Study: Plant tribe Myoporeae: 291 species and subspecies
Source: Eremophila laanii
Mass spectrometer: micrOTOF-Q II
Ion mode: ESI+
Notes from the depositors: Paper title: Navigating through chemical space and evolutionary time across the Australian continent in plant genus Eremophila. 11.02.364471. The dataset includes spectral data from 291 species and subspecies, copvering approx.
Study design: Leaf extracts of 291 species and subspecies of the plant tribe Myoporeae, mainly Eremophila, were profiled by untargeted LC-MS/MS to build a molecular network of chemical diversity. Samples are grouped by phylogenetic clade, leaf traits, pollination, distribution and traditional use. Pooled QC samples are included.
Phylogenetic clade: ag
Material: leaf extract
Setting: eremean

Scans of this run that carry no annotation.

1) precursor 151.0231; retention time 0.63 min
68.981  100 | 66.019  43 | 110.008  34 | 82.014  34 | 86.992  33 | 128.019  19 | 69.983  18 | 96.986  13 | 111.007  12 | 130.027  7 | 70.978  7 | 100.028  7 | 129.024  6 | 105.006  5

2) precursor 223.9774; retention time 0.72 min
84.959  100 | 108.960  40 | 126.973  35 | 154.968  29 | 200.973  23 | 218.981  20 | 182.961  18 | 138.975  15 | 174.975  14 | 144.990  13 | 172.975  13 | 109.962  12 | 198.935  12 | 216.948  11 | 139.973  11 | 202.966  10 | 102.969  9 | 116.990  9

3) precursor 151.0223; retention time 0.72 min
68.982  100 | 110.008  52 | 66.019  29 | 86.992  27 | 128.020  24 | 82.013  24 | 69.983  13 | 96.989  13 | 70.979  10 | 111.011  8 | 67.018  4 | 100.023  4 | 87.994  4 | 88.989  4 | 112.007  3 | 129.020  3 | 105.005  3 | 98.988  3

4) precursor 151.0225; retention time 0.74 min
68.982  100 | 110.009  46 | 86.993  29 | 82.013  27 | 128.019  26 | 66.019  26 | 69.982  14 | 70.980  12 | 96.989  10 | 112.005  6 | 100.024  6 | 67.019  5 | 83.015  5 | 104.999  4 | 111.009  4 | 129.021  4 | 88.990  4 | 130.018  4

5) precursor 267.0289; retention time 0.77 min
98.974  100 | 161.011  26 | 221.035  17 | 158.995  15 | 124.993  14 | 182.961  13 | 143.003  11 | 218.987  10 | 104.106  10 | 183.964  9 | 131.001  9 | 155.003  9 | 179.019  9 | 116.984  9 | 219.983  7 | 162.016  7 | 201.973  6 | 239.041  6

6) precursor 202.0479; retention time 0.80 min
98.974  100 | 120.024  25 | 111.022  23 | 89.006  19 | 112.991  15 | 80.000  14 | 98.010  14 | 110.977  14 | 95.004  13 | 73.027  13 | 102.016  13 | 93.013  10 | 131.002  10 | 129.027  9 | 116.991  9 | 83.004  8 | 83.046  8 | 143.000  8

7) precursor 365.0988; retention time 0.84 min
203.052  100 | 185.039  40 | 184.059  25 | 85.027  21 | 265.078  18 | 183.085  16 | 69.034  12 | 147.069  11 | 145.044  9 | 129.054  9 | 99.043  9 | 267.076  8 | 274.108  8 | 129.112  7 | 205.062  7 | 164.044  7 | 165.097  7 | 265.236  6

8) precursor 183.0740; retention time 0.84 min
69.034  100 | 85.028  40 | 83.047  29 | 111.043  9 | 81.033  9 | 87.043  8 | 99.045  6 | 73.031  5 | 65.037  5 | 157.048  5 | 60.957  4 | 71.049  4 | 95.052  4 | 91.056  4 | 79.050  4 | 61.029  4

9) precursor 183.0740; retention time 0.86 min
69.033  100 | 85.027  27 | 83.050  17 | 61.027  12 | 99.043  10 | 81.032  9 | 129.057  8 | 91.058  8 | 70.035  6 | 65.037  5 | 71.048  5 | 87.046  5 | 123.043  5 | 114.023  4 | 82.041  4 | 111.043  4 | 121.070  4 | 73.028  4

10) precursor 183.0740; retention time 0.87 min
69.033  100 | 85.029  34 | 83.049  27 | 99.042  24 | 91.052  10 | 73.030  10 | 81.033  9 | 87.042  9 | 70.035  8 | 123.037  6 | 112.048  5 | 111.043  5 | 136.074  5

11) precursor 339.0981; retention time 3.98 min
147.044  100 | 119.048  14 | 148.048  12 | 163.054  4 | 111.046  4 | 91.056  4 | 177.060  3 | 149.054  3

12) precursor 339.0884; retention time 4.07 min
147.044  100 | 119.048  14 | 148.046  14 | 91.054  4 | 177.059  4 | 145.030  3 | 113.087  2

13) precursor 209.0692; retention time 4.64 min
95.013  100 | 145.066  17 | 117.069  15 | 173.062  8 | 96.013  6 | 115.057  5 | 174.058  4 | 119.083  4 | 83.046  4 | 91.057  3 | 81.038  3 | 105.044  3 | 79.066  2 | 67.013  2 | 107.097  2 | 67.055  2 | 93.071  2

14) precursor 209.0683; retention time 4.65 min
95.012  100 | 145.065  25 | 117.069  12 | 173.061  8 | 115.053  8 | 96.013  7 | 91.054  5 | 147.080  3 | 96.032  3 | 119.088  3 | 135.078  3 | 97.018  3 | 146.067  2 | 174.075  2 | 121.100  2 | 83.041  2 | 118.072  2 | 155.081  2

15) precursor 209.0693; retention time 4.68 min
95.013  100 | 145.064  20 | 117.070  17 | 96.016  7 | 91.052  7 | 115.054  6 | 173.062  5 | 119.085  4 | 81.032  3 | 146.069  3 | 107.085  2 | 107.049  2 | 116.062  2 | 129.076  2 | 79.057  1 | 67.017  1 | 135.083  1 | 135.119  1

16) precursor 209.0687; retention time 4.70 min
95.013  100 | 145.065  23 | 117.069  15 | 173.060  10 | 115.053  9 | 91.053  8 | 96.017  7 | 119.083  4 | 135.079  3 | 79.055  3 | 107.088  3 | 107.060  3 | 146.069  3 | 163.073  3 | 81.033  2 | 118.077  2 | 129.069  2 | 147.082  2

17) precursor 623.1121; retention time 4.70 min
271.060  100 | 623.109  20 | 272.062  18 | 447.085  10 | 238.042  5 | 512.427  4

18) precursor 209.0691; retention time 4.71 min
95.013  100 | 145.065  15 | 117.070  13 | 173.062  8 | 96.019  6 | 146.067  3 | 115.057  3 | 91.053  3 | 79.052  2 | 107.052  2 | 129.069  2 | 135.078  2 | 127.049  2 | 174.062  2 | 105.074  2 | 119.085  1 | 149.057  1 | 81.034  1

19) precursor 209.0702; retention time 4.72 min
95.013  100 | 145.065  19 | 117.071  11 | 115.054  9 | 96.015  8 | 173.059  7 | 91.053  7 | 146.067  3 | 163.079  3 | 119.087  2 | 107.051  2 | 147.083  2 | 129.069  2 | 135.081  2 | 77.049  2 | 79.054  2 | 127.052  2 | 133.079  1

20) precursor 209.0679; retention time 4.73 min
95.013  100 | 145.063  15 | 117.068  12 | 91.054  6 | 96.018  5 | 173.063  5 | 115.055  3 | 129.068  3 | 81.033  2 | 119.083  2 | 147.081  2 | 79.055  2 | 163.079  1 | 146.066  1 | 67.016  1 | 135.081  1 | 107.086  1 | 132.054  1

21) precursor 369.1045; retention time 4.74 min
177.055  100 | 145.029  22 | 178.063  11 | 83.049  4 | 179.065  3 | 151.180  3 | 85.025  3

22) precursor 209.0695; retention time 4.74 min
95.013  100 | 145.064  21 | 117.069  11 | 115.053  8 | 173.061  8 | 96.018  6 | 91.056  5 | 147.076  3 | 163.083  3 | 135.080  3 | 119.078  3 | 146.068  3 | 132.059  2 | 107.047  2 | 144.061  2 | 93.066  2 | 81.033  2 | 121.067  1

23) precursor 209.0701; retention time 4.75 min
95.013  100 | 145.065  19 | 117.070  13 | 173.061  8 | 91.053  7 | 96.019  4 | 115.056  4 | 135.081  3 | 119.086  3 | 146.069  3 | 116.059  2 | 163.074  2 | 147.076  2 | 127.059  2 | 174.069  2 | 129.071  1 | 81.031  1 | 93.073  1

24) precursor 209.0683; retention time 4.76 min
95.013  100 | 145.063  18 | 117.070  11 | 173.060  5 | 96.017  5 | 115.053  5 | 91.057  4 | 119.086  3 | 146.067  3 | 79.055  2 | 107.053  1 | 81.034  1 | 93.068  1 | 163.076  1 | 174.057  1 | 135.085  1 | 128.064  1 | 147.080  1

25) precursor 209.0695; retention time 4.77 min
95.014  100 | 145.063  15 | 117.070  13 | 173.060  7 | 96.016  7 | 115.053  5 | 91.055  4 | 146.067  3 | 79.054  3 | 119.084  3 | 147.080  2 | 135.080  2 | 163.073  2 | 107.051  2 | 129.067  2 | 155.061  1 | 116.056  1 | 99.045  1

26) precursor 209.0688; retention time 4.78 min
95.013  100 | 145.064  20 | 117.070  14 | 173.061  8 | 91.055  7 | 115.053  6 | 96.017  4 | 163.075  4 | 107.047  3 | 119.083  3 | 146.067  3 | 105.071  2 | 129.070  2 | 67.021  2 | 155.073  2 | 121.064  2 | 116.058  2 | 147.084  2

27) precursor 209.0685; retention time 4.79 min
95.013  100 | 145.063  14 | 117.069  12 | 173.059  8 | 91.056  6 | 115.055  5 | 96.016  4 | 146.068  3 | 135.078  2 | 79.054  2 | 107.085  2 | 116.063  2 | 129.070  2 | 119.085  1 | 147.109  1 | 107.048  1 | 103.054  1 | 81.034  1

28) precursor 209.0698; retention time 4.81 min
95.014  100 | 145.063  18 | 117.069  11 | 173.058  9 | 91.057  7 | 115.053  5 | 96.019  4 | 135.078  3 | 155.059  2 | 119.084  2 | 129.071  2 | 67.017  2 | 163.074  2 | 81.035  1 | 146.070  1 | 174.060  1 | 147.082  1 | 107.047  1

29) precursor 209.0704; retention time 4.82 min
95.013  100 | 145.065  17 | 117.068  11 | 115.055  7 | 91.054  7 | 173.060  7 | 96.017  5 | 107.048  3 | 146.067  3 | 147.077  2 | 119.086  2 | 135.080  2 | 81.032  2 | 79.054  2 | 121.062  2 | 67.017  1 | 107.091  1 | 163.076  1

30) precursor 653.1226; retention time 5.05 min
301.073  100 | 302.070  24 | 477.105  9 | 478.121  8 | 413.057  5 | 343.083  4

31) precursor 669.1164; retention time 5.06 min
317.066  100 | 318.068  23 | 315.052  13 | 493.081  13 | 127.059  5 | 316.057  4 | 492.069  4 | 71.049  4

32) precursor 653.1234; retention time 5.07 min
301.072  100 | 302.078  15 | 477.089  8 | 478.104  5 | 303.069  4 | 477.250  4 | 213.181  3 | 646.213  3 | 303.036  2 | 141.013  2 | 371.131  2

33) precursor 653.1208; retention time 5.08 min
301.073  100 | 302.074  18 | 477.097  10 | 478.097  3 | 343.154  3 | 517.151  2 | 177.058  2

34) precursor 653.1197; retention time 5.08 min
301.070  100 | 302.074  15 | 477.112  8 | 303.094  4 | 302.147  3 | 479.114  2 | 478.089  2

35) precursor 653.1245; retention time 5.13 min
301.070  100 | 302.074  14 | 477.103  7 | 303.078  2 | 478.103  2 | 85.029  2 | 177.052  2 | 141.013  1 | 595.635  1

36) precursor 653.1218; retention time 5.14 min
301.072  100 | 302.074  15 | 477.102  9 | 478.108  5 | 303.077  4 | 477.198  2 | 159.027  2 | 477.253  1 | 479.109  1 | 85.027  1 | 459.115  1 | 478.187  1 | 542.130  1

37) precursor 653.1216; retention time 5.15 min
301.071  100 | 302.073  15 | 477.105  6 | 478.091  5 | 303.075  3 | 477.204  2 | 303.145  1 | 621.205  1 | 302.208  1 | 164.043  1 | 490.805  1

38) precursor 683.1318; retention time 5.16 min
331.082  100 | 507.115  14 | 332.080  12 | 333.070  10 | 508.175  4 | 332.150  4 | 508.122  4 | 509.109  4 | 315.055  3 | 85.024  3 | 141.030  3 | 595.109  3 | 331.191  3 | 219.097  3

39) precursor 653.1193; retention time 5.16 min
301.071  100 | 302.077  11 | 477.104  7 | 478.100  5 | 477.190  2 | 95.021  1 | 203.150  1 | 303.074  1 | 113.036  1 | 141.069  1 | 141.019  1 | 473.112  1 | 320.980  1

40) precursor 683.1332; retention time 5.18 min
331.082  100 | 332.085  20 | 507.119  9 | 508.125  4 | 333.081  3 | 315.065  2 | 305.101  2

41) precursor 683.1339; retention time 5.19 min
331.083  100 | 332.087  18 | 507.112  11 | 331.232  3 | 333.075  2 | 678.348  2 | 508.112  2 | 333.174  2 | 507.252  1 | 303.138  1

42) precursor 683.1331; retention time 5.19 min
331.081  100 | 332.086  18 | 507.110  9 | 333.092  4 | 508.119  3 | 141.023  2 | 668.159  1 | 425.416  1 | 330.703  1

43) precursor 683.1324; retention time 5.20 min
331.082  100 | 332.084  23 | 507.116  11 | 508.120  3 | 333.069  2 | 509.120  1 | 507.239  1 | 627.528  1

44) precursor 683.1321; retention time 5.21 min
331.081  100 | 332.085  16 | 507.116  9 | 333.085  4 | 508.106  3 | 507.215  1 | 159.032  1 | 490.175  1

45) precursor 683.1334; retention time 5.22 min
331.082  100 | 332.083  14 | 507.116  9 | 333.075  3 | 141.014  3 | 508.123  2 | 159.028  1 | 509.152  1 | 428.324  1 | 334.137  1

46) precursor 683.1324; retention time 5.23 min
331.081  100 | 332.082  20 | 507.127  8 | 333.089  3 | 508.105  3 | 509.118  1 | 324.129  1 | 330.777  1

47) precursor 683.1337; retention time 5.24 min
331.083  100 | 683.144  37 | 332.084  21 | 507.114  9 | 508.119  3 | 331.198  2 | 333.088  2 | 509.124  1 | 507.230  1 | 331.275  1 | 435.145  1 | 471.176  1

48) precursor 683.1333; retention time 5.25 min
331.082  100 | 332.084  12 | 507.110  9 | 508.116  4 | 333.087  3 | 509.084  1 | 673.390  1

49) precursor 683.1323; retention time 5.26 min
331.081  100 | 683.142  41 | 332.083  20 | 507.112  8 | 333.079  3 | 508.119  2 | 507.239  1 | 85.034  1

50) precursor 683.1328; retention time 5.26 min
331.082  100 | 332.087  12 | 507.117  10 | 508.122  3 | 333.087  2 | 159.028  1 | 141.019  1 | 653.316  1 | 507.263  1 | 373.091  1

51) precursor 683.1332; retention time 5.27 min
331.082  100 | 332.086  15 | 507.110  12 | 333.086  3 | 508.113  2 | 331.207  2 | 508.183  2 | 507.251  1 | 509.108  1 | 115.042  1

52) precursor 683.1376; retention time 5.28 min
331.083  100 | 683.143  35 | 332.086  14 | 507.113  8 | 333.085  2 | 508.105  2 | 141.016  1 | 159.031  1 | 507.248  1

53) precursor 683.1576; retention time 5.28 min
331.083  100 | 332.083  15 | 507.121  8 | 508.124  4 | 333.086  2 | 141.017  1 | 374.182  1 | 584.784  1

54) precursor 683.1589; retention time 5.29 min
331.082  100 | 332.083  16 | 507.106  9 | 508.111  3 | 333.082  2 | 315.044  2 | 159.028  1 | 218.103  1

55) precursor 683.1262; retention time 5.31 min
331.082  100 | 332.087  13 | 507.110  10 | 507.179  3 | 333.086  2 | 141.020  2 | 219.055  2 | 508.156  2 | 332.170  1 | 355.189  1 | 508.259  1 | 177.046  1 | 584.246  1

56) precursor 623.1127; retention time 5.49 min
271.064  100 | 272.054  14 | 447.089  11 | 448.095  7 | 325.095  7 | 85.031  7 | 131.063  6 | 175.057  5 | 458.153  5

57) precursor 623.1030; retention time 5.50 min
271.062  100 | 272.067  18 | 447.085  6 | 163.052  5 | 449.144  5 | 141.011  5 | 317.061  5

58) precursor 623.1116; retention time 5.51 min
271.059  100 | 272.061  22 | 447.097  18 | 163.036  13 | 418.350  13 | 188.112  5 | 505.772  5 | 164.043  4

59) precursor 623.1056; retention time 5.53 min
271.061  100 | 272.064  16 | 447.101  14 | 273.061  4 | 448.083  3 | 429.076  3 | 197.200  2 | 323.135  2

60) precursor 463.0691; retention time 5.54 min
287.054  100 | 288.057  32 | 187.096  18 | 257.088  8 | 249.169  7 | 151.079  7 | 205.112  6 | 197.113  5 | 123.080  5 | 285.082  5 | 83.050  5 | 71.055  5

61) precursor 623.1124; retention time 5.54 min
271.060  100 | 272.060  18 | 447.093  8 | 163.037  6 | 325.092  4 | 448.104  4 | 301.178  3 | 273.072  3 | 143.031  2 | 413.112  2 | 311.173  2 | 341.175  2

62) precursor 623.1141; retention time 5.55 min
271.060  100 | 272.069  10 | 163.040  8 | 447.095  7 | 97.028  2 | 141.015  2 | 325.091  2 | 520.456  2 | 163.089  2

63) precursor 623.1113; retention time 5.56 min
271.060  100 | 272.065  15 | 447.096  12 | 163.039  11 | 325.096  6 | 448.094  3 | 273.106  2 | 471.280  2

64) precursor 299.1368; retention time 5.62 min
83.050  100 | 85.064  23 | 84.053  17 | 155.068  12 | 255.070  8 | 97.027  7 | 99.042  7 | 137.061  7 | 183.097  7 | 142.051  6 | 97.066  6 | 183.061  6 | 123.083  6 | 113.059  6 | 95.049  5

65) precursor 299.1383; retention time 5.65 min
83.049  100 | 85.064  25 | 97.027  21 | 155.068  16 | 183.074  9 | 109.066  7 | 84.052  6 | 97.062  6 | 91.055  5 | 95.048  5 | 123.046  5 | 137.065  5 | 188.141  5 | 141.052  4 | 165.048  4 | 106.097  3 | 83.096  3

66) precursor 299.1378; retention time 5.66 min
83.049  100 | 85.064  27 | 155.071  11 | 123.042  10 | 95.048  9 | 84.049  8 | 141.054  8 | 97.030  8 | 165.054  7 | 113.060  7 | 201.078  5 | 81.034  5 | 67.053  4 | 156.075  4 | 97.068  4 | 101.061  4 | 137.058  3 | 93.073  3

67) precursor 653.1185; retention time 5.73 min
301.075  100 | 302.072  15 | 129.053  9 | 477.108  8 | 533.071  7 | 85.029  7 | 71.048  6 | 325.137  5 | 535.055  5 | 163.039  5 | 325.089  5 | 339.147  4 | 519.098  4 | 379.105  4

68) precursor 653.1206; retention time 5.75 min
301.070  100 | 302.079  15 | 477.110  9 | 533.090  6 | 85.033  5 | 325.089  4 | 478.103  3 | 325.142  3 | 165.064  3 | 130.056  3 | 71.046  2 | 339.142  2 | 129.064  2 | 370.024  2 | 147.070  2 | 325.040  2 | 378.002  2

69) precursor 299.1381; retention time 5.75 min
83.049  100 | 85.064  21 | 97.029  12 | 155.068  10 | 137.059  10 | 123.044  8 | 84.053  7 | 97.066  7 | 141.055  4 | 101.060  3 | 165.053  3 | 113.059  3 | 86.068  3 | 95.049  3 | 201.075  3 | 81.071  2 | 183.070  2 | 71.052  2

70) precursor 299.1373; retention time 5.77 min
83.049  100 | 85.064  16 | 97.030  12 | 155.072  11 | 123.044  6 | 84.052  5 | 137.059  5 | 95.050  5 | 113.059  5 | 141.055  5 | 81.070  4 | 97.064  4 | 183.064  4 | 101.058  3 | 201.072  3 | 156.077  2 | 165.055  2 | 109.068  2

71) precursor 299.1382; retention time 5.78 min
83.049  100 | 85.064  19 | 97.030  14 | 155.071  13 | 123.045  7 | 84.052  7 | 137.060  6 | 97.068  6 | 113.060  5 | 183.064  5 | 95.048  4 | 201.075  4 | 101.060  3 | 109.065  3 | 165.055  3 | 141.056  2 | 156.071  2 | 99.046  2

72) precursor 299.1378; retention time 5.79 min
83.049  100 | 85.064  20 | 97.028  15 | 155.070  9 | 137.058  7 | 84.051  7 | 123.045  7 | 113.059  5 | 183.065  5 | 97.065  3 | 165.057  3 | 101.059  3 | 141.055  3 | 95.051  3 | 81.071  2 | 125.058  2 | 99.040  2 | 201.072  2

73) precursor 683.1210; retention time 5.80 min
331.083  100 | 332.110  19 | 507.102  17 | 507.161  6 | 508.115  6

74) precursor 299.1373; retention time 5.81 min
83.049  100 | 85.064  28 | 97.029  11 | 155.072  9 | 137.060  7 | 97.064  6 | 84.054  5 | 183.065  5 | 95.050  4 | 141.052  4 | 113.064  4 | 81.070  4 | 109.063  4 | 123.045  3 | 201.076  3 | 165.055  3 | 81.033  2 | 101.059  2
